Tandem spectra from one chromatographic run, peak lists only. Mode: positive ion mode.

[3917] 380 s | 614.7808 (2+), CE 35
peak 614.7811 I=100, peak 605.7750 I=6, peak 464.2357 I=6, peak 175.1189 I=5, peak 550.2599 I=4, peak 606.2759 I=4, peak 120.0806 I=4, peak 550.7617 I=3, peak 464.7365 I=2, peak 324.0800 I=2, peak 407.2010 I=1, peak 445.2511 I=1, peak 725.3583 I=1, peak 607.2795 I=1, peak 158.0922 I=1, peak 650.2856 I=1, peak 284.0877 I=1, peak 178.2928 I=1, peak 116.0704 I=1, peak 455.2265 I=1, peak 720.3643 I=1, peak 102.0548 I=1, peak 1026.4482 I=1, peak 756.3144 I=1, peak 905.4803 I=1, peak 178.2829 I=1, peak 597.2653 I=1, peak 302.0982 I=1

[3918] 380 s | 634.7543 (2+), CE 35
peak 616.7432 I=100, peak 617.2443 I=67, peak 607.7380 I=33, peak 608.2396 I=29, peak 625.7480 I=21, peak 556.2824 I=20, peak 626.2496 I=16, peak 560.1608 I=11, peak 120.0803 I=11, peak 616.2452 I=10, peak 598.7330 I=10, peak 175.1184 I=9, peak 185.1026 I=7, peak 599.2338 I=6, peak 178.2891 I=6, peak 634.7523 I=6, peak 607.2409 I=5, peak 655.3155 I=5, peak 540.1666 I=5, peak 445.2519 I=4, peak 625.2483 I=4, peak 492.0979 I=4, peak 557.2845 I=4, peak 538.2727 I=3, peak 605.1828 I=3, peak 578.1718 I=3, peak 158.0918 I=3, peak 587.1711 I=3

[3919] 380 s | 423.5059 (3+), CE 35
peak 411.4982 I=100, peak 411.8322 I=73, peak 120.0805 I=70, peak 445.2509 I=47, peak 556.2824 I=37, peak 175.1188 I=34, peak 405.4946 I=34, peak 336.1222 I=29, peak 388.2296 I=28, peak 331.2084 I=27, peak 405.8288 I=25, peak 412.1660 I=24, peak 185.1031 I=22, peak 102.0548 I=21, peak 316.1030 I=21, peak 417.5011 I=19, peak 560.1613 I=17, peak 401.6693 I=16, peak 169.0605 I=14, peak 309.6088 I=14, peak 417.8355 I=13, peak 274.1870 I=12, peak 327.1169 I=12, peak 158.0921 I=11, peak 129.1020 I=11, peak 194.6185 I=10, peak 403.1608 I=10, peak 336.6232 I=10

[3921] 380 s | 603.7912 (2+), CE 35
peak 178.2913 I=100, peak 605.2948 I=74, peak 120.0803 I=56, peak 647.3349 I=53, peak 576.2982 I=36, peak 646.3290 I=35, peak 645.3306 I=27, peak 121.0839 I=22, peak 579.8841 I=22, peak 834.6362 I=21, peak 915.2833 I=20, peak 268.6077 I=20, peak 175.1185 I=20, peak 594.8599 I=19, peak 484.4609 I=19, peak 163.0526 I=17, peak 305.8325 I=17, peak 182.5624 I=17, peak 187.7770 I=16, peak 155.6504 I=15, peak 119.5403 I=13, peak 107.3261 I=11, peak 105.3951 I=11, peak 101.9659 I=10, peak 93.9033 I=9, peak 87.8970 I=9

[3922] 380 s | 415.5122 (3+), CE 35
peak 415.5116 I=100, peak 409.5081 I=67, peak 409.8415 I=52, peak 410.1751 I=18, peak 120.0803 I=15, peak 372.4971 I=10, peak 315.1482 I=10, peak 445.2511 I=7, peak 377.6387 I=7, peak 398.6841 I=7, peak 175.1185 I=7, peak 372.8315 I=6, peak 102.0545 I=6, peak 353.4902 I=5, peak 315.4822 I=5, peak 322.1232 I=4, peak 388.2297 I=4, peak 313.1175 I=4, peak 86.0960 I=4, peak 342.1422 I=4, peak 149.6183 I=4, peak 158.0919 I=3, peak 336.1205 I=3, peak 378.1378 I=3, peak 149.6079 I=3, peak 236.0991 I=3, peak 558.2428 I=3, peak 318.4763 I=3

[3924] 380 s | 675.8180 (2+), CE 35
peak 645.3297 I=100, peak 646.3326 I=90, peak 759.4161 I=80, peak 677.3201 I=72, peak 445.2507 I=59, peak 120.0803 I=51, peak 906.4842 I=49, peak 574.2928 I=47, peak 758.4136 I=39, peak 575.2962 I=35, peak 667.3124 I=34, peak 102.0545 I=34, peak 175.1185 I=30, peak 145.0603 I=30, peak 446.2531 I=28, peak 187.0708 I=28, peak 1078.5306 I=26, peak 446.1509 I=25, peak 274.1024 I=21, peak 178.2858 I=21, peak 647.3341 I=20, peak 1021.5110 I=17, peak 428.1399 I=17, peak 905.4813 I=16, peak 760.4189 I=16, peak 707.3064 I=15, peak 117.0654 I=15, peak 907.4863 I=14

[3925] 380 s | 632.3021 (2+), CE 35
peak 632.3006 I=100, peak 645.3298 I=67, peak 758.4133 I=34, peak 445.2510 I=30, peak 120.0805 I=29, peak 574.2932 I=27, peak 187.0711 I=19, peak 159.0761 I=18, peak 646.3326 I=17, peak 141.0656 I=14, peak 175.1188 I=13, peak 905.4810 I=12, peak 759.4158 I=10, peak 359.1193 I=9, peak 623.2955 I=9, peak 619.2708 I=9, peak 506.1870 I=8, peak 623.7969 I=7, peak 244.0925 I=7, peak 575.2958 I=5, peak 233.1647 I=5, peak 906.4835 I=5, peak 320.1235 I=5, peak 102.0547 I=5, peak 261.1231 I=5, peak 158.0921 I=4, peak 690.3079 I=4, peak 388.2297 I=4

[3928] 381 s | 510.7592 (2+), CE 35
peak 235.1075 I=100, peak 263.1024 I=46, peak 646.3329 I=43, peak 86.0962 I=38, peak 236.1108 I=38, peak 645.3301 I=29, peak 445.2512 I=28, peak 575.2958 I=27, peak 120.0805 I=24, peak 574.2932 I=22, peak 446.2537 I=22, peak 264.1056 I=21, peak 376.1862 I=17, peak 759.4158 I=16, peak 175.1188 I=14, peak 377.1893 I=13, peak 647.3351 I=12, peak 175.0864 I=10, peak 380.2122 I=9, peak 158.0921 I=7, peak 758.4133 I=7, peak 448.2262 I=6, peak 157.1333 I=6, peak 576.2986 I=6, peak 87.0996 I=6, peak 185.1283 I=6, peak 447.2228 I=6, peak 121.0839 I=6

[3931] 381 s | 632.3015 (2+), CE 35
peak 178.2868 I=100, peak 646.3322 I=73, peak 645.3295 I=65, peak 159.0758 I=45, peak 445.2505 I=44, peak 120.0802 I=43, peak 574.2924 I=43, peak 759.4162 I=40, peak 575.2953 I=35, peak 187.0706 I=30, peak 175.1183 I=27, peak 141.0652 I=26, peak 633.8040 I=23, peak 758.4133 I=22, peak 446.2526 I=19, peak 906.4821 I=18, peak 102.0545 I=16, peak 539.7688 I=15, peak 359.1185 I=14, peak 620.2733 I=13, peak 121.0837 I=13, peak 647.3367 I=11, peak 624.2965 I=11, peak 360.1222 I=11, peak 623.7974 I=11, peak 760.4184 I=10, peak 506.1865 I=10, peak 619.2710 I=10

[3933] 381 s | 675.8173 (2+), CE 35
peak 178.2919 I=100, peak 677.3202 I=53, peak 178.2820 I=44, peak 645.3310 I=33, peak 646.3325 I=30, peak 445.2485 I=21, peak 760.4196 I=20, peak 120.0803 I=20, peak 677.8224 I=16, peak 446.5666 I=14, peak 175.1189 I=14, peak 647.3313 I=14, peak 102.0545 I=14, peak 1327.5569 I=14, peak 759.4144 I=13, peak 228.7714 I=13, peak 403.7328 I=12, peak 1121.7021 I=12, peak 260.8973 I=12, peak 183.3014 I=11, peak 470.6755 I=11, peak 145.0608 I=10, peak 193.5321 I=10, peak 151.1682 I=10, peak 247.0245 I=10, peak 146.0141 I=10, peak 133.4180 I=9, peak 108.5608 I=7

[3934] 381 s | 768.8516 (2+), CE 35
peak 768.8491 I=100, peak 645.3309 I=23, peak 445.2516 I=15, peak 758.4147 I=14, peak 1077.5300 I=13, peak 905.4819 I=13, peak 574.2938 I=10, peak 759.8441 I=9, peak 187.0712 I=8, peak 675.8176 I=6, peak 175.1188 I=6, peak 120.0806 I=5, peak 1078.5320 I=5, peak 1020.5090 I=5, peak 760.3455 I=4, peak 141.0657 I=4, peak 460.1673 I=4, peak 274.1032 I=4, peak 892.3664 I=4, peak 646.3336 I=3, peak 906.4854 I=3, peak 159.0762 I=3, peak 313.1142 I=3, peak 779.2836 I=3, peak 145.0606 I=3, peak 759.4177 I=3, peak 632.2151 I=3, peak 676.3187 I=2

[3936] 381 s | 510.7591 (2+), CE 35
peak 235.1075 I=100, peak 178.2915 I=84, peak 646.3322 I=64, peak 236.1106 I=51, peak 86.0961 I=45, peak 647.3356 I=44, peak 263.1019 I=42, peak 575.2980 I=37, peak 574.2932 I=29, peak 120.0803 I=29, peak 760.4158 I=29, peak 645.3298 I=27, peak 446.2526 I=26, peak 576.2991 I=26, peak 445.2498 I=23, peak 264.1049 I=21, peak 237.1136 I=18, peak 759.4175 I=18, peak 648.3402 I=16, peak 175.1188 I=15, peak 380.7122 I=14, peak 378.1903 I=14, peak 377.1892 I=13, peak 447.2559 I=12, peak 899.2648 I=11, peak 979.5324 I=11, peak 93.6380 I=10, peak 209.2646 I=10

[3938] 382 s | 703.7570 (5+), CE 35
peak 274.0917 I=100, peak 953.8473 I=54, peak 954.1809 I=49, peak 204.0863 I=47, peak 954.5143 I=45, peak 763.3965 I=42, peak 763.8975 I=38, peak 953.5132 I=36, peak 911.4927 I=34, peak 173.1282 I=33, peak 910.9900 I=30, peak 186.0758 I=27, peak 292.1024 I=27, peak 940.0020 I=26, peak 126.0546 I=25, peak 911.9938 I=24, peak 939.5014 I=23, peak 1216.6428 I=22, peak 201.1229 I=22, peak 764.3997 I=21, peak 1217.1456 I=21, peak 715.6378 I=20, peak 607.9981 I=19, peak 138.0546 I=17, peak 607.6638 I=16, peak 716.1388 I=16, peak 167.0336 I=16, peak 940.5038 I=16

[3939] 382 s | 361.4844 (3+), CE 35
peak 120.0804 I=100, peak 175.1185 I=95, peak 178.2916 I=77, peak 235.1073 I=72, peak 86.0961 I=70, peak 331.2081 I=69, peak 318.1605 I=56, peak 84.0440 I=51, peak 261.1025 I=46, peak 274.1866 I=46, peak 185.1030 I=46, peak 320.4665 I=41, peak 349.8111 I=39, peak 336.1224 I=39, peak 445.2517 I=38, peak 388.2301 I=36, peak 129.1017 I=36, peak 88.0389 I=31, peak 178.2816 I=31, peak 401.6698 I=30, peak 327.1165 I=29, peak 392.6642 I=25, peak 349.4757 I=24, peak 91.0538 I=23, peak 158.0918 I=23, peak 175.0865 I=23, peak 130.0650 I=21, peak 166.1076 I=19

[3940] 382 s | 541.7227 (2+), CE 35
peak 523.7112 I=100, peak 524.2123 I=52, peak 532.7165 I=47, peak 533.2183 I=24, peak 480.1955 I=18, peak 149.6126 I=16, peak 489.2004 I=14, peak 514.7059 I=13, peak 185.1028 I=12, peak 149.6228 I=11, peak 149.6025 I=11, peak 245.0915 I=11, peak 515.2040 I=10, peak 489.7021 I=8, peak 120.0803 I=7, peak 541.7225 I=7, peak 523.2143 I=7, peak 149.6325 I=6, peak 149.5927 I=6, peak 239.1496 I=6, peak 175.1187 I=5, peak 556.2817 I=5, peak 217.0969 I=5, peak 471.1892 I=5, peak 330.1799 I=5, peak 532.2183 I=5, peak 506.1989 I=5, peak 540.1660 I=5

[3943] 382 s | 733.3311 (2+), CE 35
peak 733.3307 I=100, peak 645.3307 I=52, peak 758.4142 I=31, peak 445.2515 I=30, peak 574.2936 I=23, peak 905.4819 I=21, peak 1077.5295 I=20, peak 242.0771 I=16, peak 185.0556 I=16, peak 120.0806 I=14, peak 187.0712 I=14, peak 175.1188 I=12, peak 724.3255 I=11, peak 646.3336 I=11, peak 1078.5322 I=9, peak 821.3300 I=9, peak 632.3016 I=9, peak 389.1302 I=9, peak 759.4168 I=8, peak 724.8270 I=8, peak 906.4851 I=8, peak 175.0713 I=7, peak 708.2463 I=7, peak 1020.5083 I=7, peak 561.1785 I=6, peak 203.0661 I=5, peak 632.8030 I=5, peak 892.3666 I=5

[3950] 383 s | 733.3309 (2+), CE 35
peak 645.3311 I=100, peak 646.3337 I=85, peak 445.2517 I=74, peak 759.4172 I=63, peak 1078.5325 I=58, peak 906.4850 I=55, peak 758.4143 I=53, peak 185.0556 I=50, peak 574.2939 I=48, peak 734.8345 I=45, peak 242.0771 I=45, peak 187.0713 I=44, peak 724.8274 I=41, peak 120.0806 I=39, peak 175.1189 I=35, peak 446.2545 I=34, peak 575.2971 I=34, peak 632.8032 I=31, peak 905.4821 I=28, peak 389.1302 I=22, peak 175.0713 I=22, peak 822.3331 I=21, peak 1079.5365 I=20, peak 1077.5292 I=18, peak 725.3288 I=18, peak 1021.5115 I=18, peak 647.3363 I=17, peak 821.3302 I=16

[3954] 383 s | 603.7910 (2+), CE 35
peak 645.3298 I=100, peak 603.7900 I=67, peak 120.0801 I=55, peak 445.2505 I=43, peak 574.2928 I=39, peak 758.4136 I=33, peak 646.3333 I=23, peak 284.0869 I=18, peak 403.1603 I=17, peak 431.1550 I=16, peak 175.1182 I=15, peak 544.2390 I=12, peak 562.2498 I=12, peak 169.0599 I=11, peak 302.0975 I=10, peak 759.4161 I=9, peak 615.2745 I=9, peak 235.1068 I=9, peak 575.2966 I=7, peak 446.2541 I=7, peak 158.0918 I=6, peak 516.2444 I=6, peak 449.1657 I=6, peak 388.2292 I=6, peak 86.0959 I=6, peak 421.1708 I=6, peak 905.4830 I=6, peak 88.0387 I=5

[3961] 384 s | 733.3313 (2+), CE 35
peak 734.8343 I=100, peak 646.3333 I=67, peak 645.3306 I=56, peak 445.2514 I=46, peak 647.3356 I=39, peak 759.4167 I=38, peak 185.0555 I=34, peak 242.0770 I=33, peak 725.3283 I=32, peak 187.0712 I=31, peak 1079.5350 I=31, peak 446.2541 I=31, peak 120.0805 I=29, peak 633.3037 I=28, peak 760.4189 I=28, peak 907.4873 I=28, peak 575.2965 I=27, peak 574.2935 I=27, peak 758.4142 I=25, peak 175.1188 I=24, peak 906.4843 I=22, peak 735.3354 I=22, peak 1078.5319 I=16, peak 175.0712 I=15, peak 389.1301 I=14, peak 576.2985 I=12, peak 447.2564 I=12, peak 725.8292 I=11

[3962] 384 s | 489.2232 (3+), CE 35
peak 445.2516 I=100, peak 645.3309 I=69, peak 574.2938 I=64, peak 120.0806 I=37, peak 708.2462 I=31, peak 175.1189 I=23, peak 821.3298 I=23, peak 388.2301 I=22, peak 102.0548 I=22, peak 175.0713 I=21, peak 646.3335 I=20, peak 446.2543 I=19, peak 201.0868 I=17, peak 575.2966 I=17, peak 187.0713 I=15, peak 690.2359 I=13, peak 203.0661 I=12, peak 323.1693 I=11, peak 242.0771 I=11, peak 892.3666 I=11, peak 709.2489 I=10, peak 173.0920 I=10, peak 822.3328 I=10, peak 331.2087 I=9, peak 561.1786 I=9, peak 185.0556 I=9, peak 158.0922 I=9, peak 130.0497 I=8

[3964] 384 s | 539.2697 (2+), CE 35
peak 120.0804 I=100, peak 539.2689 I=85, peak 645.3301 I=79, peak 574.2932 I=47, peak 445.2511 I=45, peak 758.4138 I=34, peak 292.1287 I=27, peak 320.1235 I=21, peak 86.0961 I=21, peak 405.2125 I=16, peak 235.1074 I=16, peak 646.3339 I=16, peak 175.1186 I=15, peak 173.0553 I=14, peak 433.2071 I=11, peak 759.4167 I=10, peak 149.6145 I=9, peak 241.1180 I=9, peak 504.2442 I=9, peak 158.0920 I=8, peak 575.2956 I=8, peak 121.0837 I=7, peak 149.6244 I=6, peak 102.0546 I=6, peak 387.2017 I=6, peak 149.6040 I=6, peak 388.2301 I=6, peak 274.1179 I=6

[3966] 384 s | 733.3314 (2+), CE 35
peak 734.8335 I=100, peak 178.2895 I=44, peak 735.3361 I=23, peak 647.3348 I=17, peak 759.4156 I=16, peak 646.3326 I=15, peak 645.3301 I=15, peak 760.4175 I=15, peak 445.2500 I=13, peak 908.4945 I=12, peak 185.0551 I=12, peak 633.8058 I=12, peak 446.2541 I=11, peak 1080.5360 I=10, peak 725.8296 I=10, peak 575.2974 I=9, peak 758.4151 I=9, peak 1079.5352 I=8, peak 761.4206 I=8, peak 242.0764 I=8, peak 447.2548 I=8, peak 175.0710 I=8, peak 175.1186 I=8, peak 120.0803 I=7, peak 574.2946 I=7, peak 906.4886 I=7, peak 907.4902 I=6, peak 187.0707 I=6

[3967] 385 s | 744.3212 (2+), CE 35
peak 744.3212 I=100, peak 686.8079 I=10, peak 687.3087 I=5, peak 175.1189 I=4, peak 583.1596 I=3, peak 905.4811 I=2, peak 735.8124 I=2, peak 735.3146 I=2, peak 445.2515 I=2, peak 158.0923 I=1, peak 396.1487 I=1, peak 185.0556 I=1, peak 468.1332 I=1, peak 725.3575 I=1, peak 550.2597 I=1, peak 407.2013 I=1, peak 178.2885 I=1, peak 120.0806 I=1, peak 511.1752 I=1, peak 867.4313 I=1, peak 736.3102 I=1, peak 242.0772 I=1, peak 906.4857 I=1, peak 116.0704 I=1, peak 645.3304 I=1, peak 187.0714 I=1, peak 650.2855 I=1, peak 677.8015 I=1

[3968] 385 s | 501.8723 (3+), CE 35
peak 501.8714 I=100, peak 463.5289 I=9, peak 445.2506 I=7, peak 463.8628 I=6, peak 175.1185 I=5, peak 120.0803 I=4, peak 495.8678 I=4, peak 496.2003 I=4, peak 574.2927 I=3, peak 264.0733 I=3, peak 651.2735 I=3, peak 175.0709 I=3, peak 300.0659 I=3, peak 464.1975 I=3, peak 645.3290 I=3, peak 178.2916 I=2, peak 158.0919 I=2, peak 472.2182 I=2, peak 651.7758 I=2, peak 416.1440 I=2, peak 434.5186 I=2, peak 130.0493 I=2, peak 558.2424 I=2, peak 496.5340 I=2, peak 388.2293 I=2, peak 446.2540 I=2, peak 102.0545 I=2, peak 599.1245 I=2

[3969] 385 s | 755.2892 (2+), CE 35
peak 746.2844 I=100, peak 737.2781 I=97, peak 728.2726 I=76, peak 737.7792 I=60, peak 746.7859 I=57, peak 556.2823 I=53, peak 728.7732 I=46, peak 719.2671 I=42, peak 719.7672 I=27, peak 736.7817 I=19, peak 655.3141 I=18, peak 175.1184 I=17, peak 538.2721 I=16, peak 445.2504 I=16, peak 710.2617 I=14, peak 745.7933 I=13, peak 645.3292 I=13, peak 768.3973 I=10, peak 727.7748 I=10, peak 710.7607 I=9, peak 745.3083 I=9, peak 574.2926 I=9, peak 415.0354 I=9, peak 557.2850 I=8, peak 758.4140 I=8, peak 609.3088 I=7, peak 637.3040 I=7, peak 905.4803 I=7

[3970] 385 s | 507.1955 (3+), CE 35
peak 445.2515 I=100, peak 574.2935 I=46, peak 175.0713 I=35, peak 645.3303 I=33, peak 507.1961 I=28, peak 175.1189 I=28, peak 388.2298 I=22, peak 659.2598 I=20, peak 446.2543 I=19, peak 120.0806 I=19, peak 556.2828 I=17, peak 102.0548 I=16, peak 203.0661 I=16, peak 130.0497 I=14, peak 575.2961 I=13, peak 185.0556 I=11, peak 646.3336 I=11, peak 331.2086 I=10, peak 658.7573 I=10, peak 501.1934 I=10, peak 538.1682 I=9, peak 158.0922 I=9, peak 242.0770 I=9, peak 566.2278 I=9, peak 473.6469 I=8, peak 323.1690 I=8, peak 501.5270 I=8, peak 149.6132 I=8

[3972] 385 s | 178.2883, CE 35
peak 91.0540 I=100, peak 55.9342 I=93, peak 73.0282 I=92, peak 45.0334 I=62, peak 68.9425 I=52, peak 63.9422 I=42, peak 114.9712 I=42, peak 42.0337 I=39, peak 159.9878 I=39, peak 56.9646 I=35, peak 121.0741 I=34, peak 56.0150 I=33, peak 72.8962 I=33, peak 58.0648 I=32, peak 78.8953 I=31

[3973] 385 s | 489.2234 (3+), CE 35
peak 445.2513 I=100, peak 574.2935 I=60, peak 645.3307 I=60, peak 120.0805 I=46, peak 446.2539 I=28, peak 646.3334 I=28, peak 708.2462 I=27, peak 102.0547 I=26, peak 175.0711 I=24, peak 575.2962 I=23, peak 175.1188 I=23, peak 388.2297 I=20, peak 178.2856 I=18, peak 201.0866 I=16, peak 821.3289 I=16, peak 203.0659 I=15, peak 822.3334 I=14, peak 709.2489 I=13, peak 187.0711 I=13, peak 690.2361 I=12, peak 242.0769 I=11, peak 185.0556 I=10, peak 130.0496 I=10, peak 173.0918 I=10, peak 169.0605 I=9, peak 556.2840 I=8, peak 129.1019 I=8, peak 331.2084 I=8

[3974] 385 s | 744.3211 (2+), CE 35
peak 687.3087 I=100, peak 175.1184 I=38, peak 736.3077 I=33, peak 687.8104 I=28, peak 178.2837 I=25, peak 736.8106 I=24, peak 178.2939 I=19, peak 445.2508 I=17, peak 735.8150 I=17, peak 583.1599 I=17, peak 906.4837 I=15, peak 905.4807 I=14, peak 688.3090 I=13, peak 727.3016 I=11, peak 645.3299 I=11, peak 584.1603 I=10, peak 396.1482 I=9, peak 758.4153 I=8, peak 407.1992 I=8, peak 158.0919 I=8, peak 556.2840 I=7, peak 574.2952 I=7, peak 446.2545 I=7, peak 726.3596 I=7, peak 744.3253 I=7, peak 727.7984 I=7, peak 116.0701 I=7, peak 725.3557 I=6

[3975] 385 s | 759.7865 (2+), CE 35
peak 759.7864 I=100, peak 750.7809 I=65, peak 751.2826 I=44, peak 445.2507 I=20, peak 175.1184 I=20, peak 741.7760 I=17, peak 645.3302 I=14, peak 742.2761 I=14, peak 556.2825 I=11, peak 574.2924 I=11, peak 728.7847 I=11, peak 905.4828 I=11, peak 735.7752 I=10, peak 737.7894 I=8, peak 744.7821 I=8, peak 729.2842 I=6, peak 158.0918 I=6, peak 388.2296 I=5, peak 750.2841 I=5, peak 745.2811 I=5, peak 693.2648 I=5, peak 480.2036 I=5, peak 727.2673 I=4, peak 120.0804 I=4, peak 733.2692 I=4, peak 693.7699 I=4, peak 702.7733 I=4, peak 305.6046 I=4

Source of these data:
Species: Homo sapiens
Acquired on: Thermo Orbitrap Fusion Lumos Tribrid
Sample: time: day 28 after CAR T infusion; material: bone marrow serum; method: reversed-phase positive; clinical group: leukemia, long-term responder to CD19 CAR T therapy; treatment: CD19 CAR T cell therapy; outcome: Long-term responders
Project: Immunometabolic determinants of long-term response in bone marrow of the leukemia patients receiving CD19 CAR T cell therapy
